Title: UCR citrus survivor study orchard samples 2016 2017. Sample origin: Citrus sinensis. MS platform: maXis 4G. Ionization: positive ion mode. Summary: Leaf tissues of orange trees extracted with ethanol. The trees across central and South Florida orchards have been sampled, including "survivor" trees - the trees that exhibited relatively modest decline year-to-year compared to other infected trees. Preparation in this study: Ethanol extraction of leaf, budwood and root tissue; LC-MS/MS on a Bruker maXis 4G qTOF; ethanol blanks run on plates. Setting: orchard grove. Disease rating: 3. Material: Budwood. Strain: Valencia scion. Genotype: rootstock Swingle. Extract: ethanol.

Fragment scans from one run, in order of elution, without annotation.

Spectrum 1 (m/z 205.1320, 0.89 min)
LOW [≤ 5 %] | 106.034 117.056 181.008
MID [5–25 %] | 104.995 127.995 142.002 146.961 161.076 163.056 174.987 176.011 201.962
TOP [> 60 %] | 160.073 205.130

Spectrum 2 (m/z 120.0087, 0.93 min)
LOW [≤ 5 %] | 105.888
MID [5–25 %] | 78.984 84.958 96.994
TOP [> 60 %] | 120.009

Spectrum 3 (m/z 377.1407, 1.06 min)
LOW [≤ 5 %] | 140.039 145.043 152.108 159.021 163.038 169.047 216.157 223.086 233.022 249.066 253.069 280.059 283.119 331.208 333.971 339.897 340.062 340.857 347.869 357.008 363.915 372.887
MID [5–25 %] | 147.042 189.040 279.050 296.988
HIGH [25–60 %] | 127.038
TOP [> 60 %] | 377.137

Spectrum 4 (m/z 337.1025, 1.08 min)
LOW [≤ 5 %] | 181.011 197.019 248.955 274.886 295.915 296.912 309.078 319.013 331.210 335.066
MID [5–25 %] | 95.012 127.039 145.048 146.059 229.075 232.939 300.898 300.971 312.922
TOP [> 60 %] | 337.099

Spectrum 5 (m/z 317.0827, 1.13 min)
MID [5–25 %] | 86.096 105.032 106.034 116.052 122.028 128.001 150.061 153.055 155.998 165.101 173.128 182.028 195.061 197.237 200.153 210.921 229.077 233.022 245.991 266.917 276.075 277.902 296.076 303.126 306.977
HIGH [25–60 %] | 149.060 315.073
TOP [> 60 %] | 317.085

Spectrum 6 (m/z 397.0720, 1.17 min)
MID [5–25 %] | 105.030 114.964 121.043 127.040 145.044 177.052 187.065 211.025 215.019 216.044 225.002 257.026 267.025 298.003 311.039 337.053 344.790 350.043 353.035 371.035 375.024 389.052 395.210
HIGH [25–60 %] | 314.164 356.166
TOP [> 60 %] | 121.062 152.105 397.071

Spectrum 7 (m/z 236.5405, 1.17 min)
MID [5–25 %] | 95.046 98.973 106.019 127.036 140.988 147.048 166.012 169.915 174.985 177.006 182.914 190.962 193.000 195.009 198.918 198.945 206.980 207.915 211.014 212.965 214.112 215.051 216.928 234.923 234.949
HIGH [25–60 %] | 106.037 204.026
TOP [> 60 %] | 105.032

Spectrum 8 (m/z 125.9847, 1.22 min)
MID [5–25 %] | 97.006 102.969 106.977 116.019
TOP [> 60 %] | 84.959

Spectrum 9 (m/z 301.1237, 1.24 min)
LOW [≤ 5 %] | 213.030
MID [5–25 %] | 121.064 163.059 167.075 168.053 169.065 172.968 175.073 183.177 184.001 185.058 201.042 205.040 206.115 212.920 225.039 225.094 249.104 251.994 252.913 259.083 280.010 283.809 284.060 284.129 299.094
TOP [> 60 %] | 301.125

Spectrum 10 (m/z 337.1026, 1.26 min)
MID [5–25 %] | 145.047 147.041 155.032 158.956 167.071 175.140 182.029 209.127 211.025 246.054 249.052 272.885 276.896 288.061 294.910 295.987 302.889 303.099 307.055 307.078 307.896 308.809 310.903 312.927 316.062 332.940 335.231
TOP [> 60 %] | 337.098

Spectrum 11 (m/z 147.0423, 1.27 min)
LOW [≤ 5 %] | 95.049 105.034 113.962 120.049 124.003 130.008 130.141 134.976 136.947
MID [5–25 %] | 91.051 110.873 119.047 130.086 133.040
TOP [> 60 %] | 147.043

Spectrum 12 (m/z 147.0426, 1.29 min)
MID [5–25 %] | 84.954 91.054 104.010 118.065 119.047 120.048 128.047 130.004
TOP [> 60 %] | 147.042

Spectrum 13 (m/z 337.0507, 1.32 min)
LOW [≤ 5 %] | 81.031 105.017 127.041 130.049 143.073 145.063 153.991 195.054 207.061 207.113 215.010 219.066 264.019 276.912 285.947 292.912 294.920 311.890 314.910 321.202 323.102 334.051 335.123
MID [5–25 %] | 161.059 251.806 265.012 312.925
TOP [> 60 %] | 337.051

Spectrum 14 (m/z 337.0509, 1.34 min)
LOW [≤ 5 %] | 124.045 210.013
MID [5–25 %] | 85.027 139.036 141.089 147.027 147.051 153.055 165.076 167.035 176.073 177.110 183.982 187.072 204.078 259.114 260.994 261.962 267.089 269.050 274.916 294.910 306.973 311.875 317.104 321.096 331.205
TOP [> 60 %] | 337.053

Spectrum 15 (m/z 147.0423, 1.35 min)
MID [5–25 %] | 83.085 91.051 117.972 123.966 124.013 124.058 135.029 136.030 141.957
TOP [> 60 %] | 147.043

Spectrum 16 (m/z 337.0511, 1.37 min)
LOW [≤ 5 %] | 81.033 85.015 85.029 90.055 105.030 109.034 127.037 148.010 156.099 158.961 179.066 187.024 199.102 215.060 220.972 229.080 231.049 233.027 238.043 258.003 294.920 296.905 312.932 315.098 318.820 319.044 320.037
TOP [> 60 %] | 337.051

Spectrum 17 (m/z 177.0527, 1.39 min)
MID [5–25 %] | 117.069 121.067 131.001 134.002 136.071 140.955 145.002 145.028 158.001 159.036
TOP [> 60 %] | 177.052

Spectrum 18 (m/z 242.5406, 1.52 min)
MID [5–25 %] | 132.048 156.996
HIGH [25–60 %] | 107.050 130.998 131.046 134.028 144.007 145.026 149.046 150.976 151.015 171.034 177.005 185.037 185.059 191.876 199.041 201.052 202.035 203.025 211.007 230.974 231.095 236.065 240.101
TOP [> 60 %] | 160.039 230.041 239.042

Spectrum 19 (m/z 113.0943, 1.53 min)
MID [5–25 %] | 85.101 88.999 90.944 95.085 97.031 98.006
TOP [> 60 %] | 113.095

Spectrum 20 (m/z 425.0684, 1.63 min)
MID [5–25 %] | 85.026 100.074 105.030 127.036 128.992 136.037 136.081 163.109 197.127 219.009 227.048 233.111 247.009 249.085 250.093 256.099 257.060 318.925 334.857 339.053 346.792 358.965 377.138 396.849 402.109 405.910 423.161
TOP [> 60 %] | 425.068

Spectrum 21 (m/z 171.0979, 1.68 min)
MID [5–25 %] | 98.975 99.001 125.986 136.008 150.013
HIGH [25–60 %] | 130.006 148.016
TOP [> 60 %] | 171.095

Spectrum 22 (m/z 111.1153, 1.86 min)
MID [5–25 %] | 102.034 108.017
TOP [> 60 %] | 87.003 111.114

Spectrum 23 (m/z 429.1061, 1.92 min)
LOW [≤ 5 %] | 173.010 231.082 236.102 255.091 305.096 317.059 377.090 408.871 413.198
MID [5–25 %] | 207.056 215.061 241.038 261.082 272.118 279.090 298.100 313.006 316.106 325.100 333.119 339.110 343.098 357.127 402.127
HIGH [25–60 %] | 253.109 297.100
TOP [> 60 %] | 271.122 315.109

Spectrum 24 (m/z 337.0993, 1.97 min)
MID [5–25 %] | 98.974 121.067 153.062 163.030 168.998 170.060 177.047 189.096 207.063 216.037 236.023 251.064 255.065 256.039 260.918 279.045 285.070 288.320 294.058 294.903 300.232 303.072 304.899 307.083 311.909 322.948 331.088
TOP [> 60 %] | 337.095

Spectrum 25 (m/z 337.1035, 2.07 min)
MID [5–25 %] | 105.018 109.026 177.088 179.067 216.167 221.073 228.062 237.112 238.057 240.103 246.070 249.076 255.051 266.067 268.059 275.111 279.037 281.070 295.136 301.049 307.864 308.036 312.923 317.061 326.097 332.073
HIGH [25–60 %] | 177.051
TOP [> 60 %] | 337.104

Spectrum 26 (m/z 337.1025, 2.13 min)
MID [5–25 %] | 85.029 85.065 116.064 130.988 134.105 134.997 153.092 159.113 160.071 177.007 177.058 185.117 195.102 205.016 245.064 260.052 272.042 288.075 289.063 292.987 296.903 296.938 299.103 312.931 313.047 317.131 318.931
TOP [> 60 %] | 337.101

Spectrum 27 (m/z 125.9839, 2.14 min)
MID [5–25 %] | 83.051 107.085 109.103 116.035 121.968
TOP [> 60 %] | 84.958

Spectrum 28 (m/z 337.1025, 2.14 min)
LOW [≤ 5 %] | 220.035 311.051 311.130
MID [5–25 %] | 93.071 134.039 156.077 163.035 177.037 177.057 178.060 202.984 215.033 218.990 237.011 248.073 248.100 255.014 259.033 263.083 269.113 280.071 287.016 295.033 308.900 314.928 316.044 317.050
TOP [> 60 %] | 337.104

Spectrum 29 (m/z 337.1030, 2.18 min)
LOW [≤ 5 %] | 103.073 147.047 213.051 222.023 234.883 287.050
MID [5–25 %] | 87.004 116.986 137.052 160.078 165.017 199.078 208.197 212.916 278.899 281.044 285.054 289.263 291.115 294.911 296.914 308.905 312.921 313.930 316.073 318.073 330.919
TOP [> 60 %] | 337.101

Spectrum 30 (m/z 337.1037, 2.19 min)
LOW [≤ 5 %] | 147.118 252.955 285.008 290.968 294.313 294.917 335.194
MID [5–25 %] | 121.063 153.092 168.064 177.059 197.963 214.027 227.960 229.990 237.011 254.114 258.032 267.875 269.009 272.057 274.895 276.902 295.105 310.083 333.022 335.133
TOP [> 60 %] | 337.104
